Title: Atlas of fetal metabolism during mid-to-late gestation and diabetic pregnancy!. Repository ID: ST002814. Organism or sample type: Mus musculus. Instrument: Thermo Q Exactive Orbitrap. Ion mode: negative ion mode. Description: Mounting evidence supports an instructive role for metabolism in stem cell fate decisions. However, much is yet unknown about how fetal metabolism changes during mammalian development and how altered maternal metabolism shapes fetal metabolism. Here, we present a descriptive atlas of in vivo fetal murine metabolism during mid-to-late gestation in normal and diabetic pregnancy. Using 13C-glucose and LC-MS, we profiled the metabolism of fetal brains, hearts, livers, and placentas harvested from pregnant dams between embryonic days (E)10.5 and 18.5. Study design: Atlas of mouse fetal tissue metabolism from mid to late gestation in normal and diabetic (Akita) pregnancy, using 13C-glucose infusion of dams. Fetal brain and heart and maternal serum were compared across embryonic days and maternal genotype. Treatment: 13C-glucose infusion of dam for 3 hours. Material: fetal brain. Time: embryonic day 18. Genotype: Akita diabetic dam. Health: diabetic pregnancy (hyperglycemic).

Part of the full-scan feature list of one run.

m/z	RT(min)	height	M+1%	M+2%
166.0387	3.95	1.1e5	-	-
133.0491	3.95	5.2e4	-	-
203.0315	3.95	3.1e4	-	-
181.0755	3.95	2.9e4	-	-
244.1182	3.95	2.4e4	-	-
415.1382	3.95	1.5e4	-	-
216.0868	4.01	1.7e5	-	-
79.9555	4.01	1.1e5	-	-
164.0149	4.01	8.4e4	-	-
164.0924	4.01	7.3e4	-	-
166.0241	4.01	7.3e4	-	-
164.0777	4.01	5.2e4	-	-
164.1244	4.01	4.6e4	-	-
164.0649	4.01	4.1e4	-	-
424.1017	4.01	3.6e4	-	-
166.0295	4.01	3.4e4	-	-
484.1537	4.01	3.0e4	-	-
250.0747	4.01	3.0e4	-	-
470.1572	4.01	2.3e4	-	-
409.8660	4.01	2.0e4	-	-
248.0534	4.01	1.7e4	-	-
139.0500	4.01	1.6e4	-	-
244.1294	4.01	1.5e4	-	-
434.1406	4.06	1.4e5	27	-
147.0438	4.06	1.3e5	-	-
165.9928	4.06	1.1e5	-	-
110.9876	4.06	9.1e4	-	-
495.1161	4.06	7.3e4	-	-
327.0437	4.06	7.1e4	-	-
327.0229	4.06	6.1e4	-	-
166.0227	4.06	5.6e4	-	-
163.0388	4.06	5.0e4	-	-
112.0156	4.06	4.8e4	-	-
432.0683	4.06	3.8e4	-	-
392.1376	4.06	3.3e4	-	-
110.0345	4.06	3.1e4	-	-
198.0232	4.06	3.0e4	-	-
102.0368	4.06	2.9e4	-	-
181.0223	4.06	2.9e4	-	-
199.0370	4.06	2.4e4	-	-
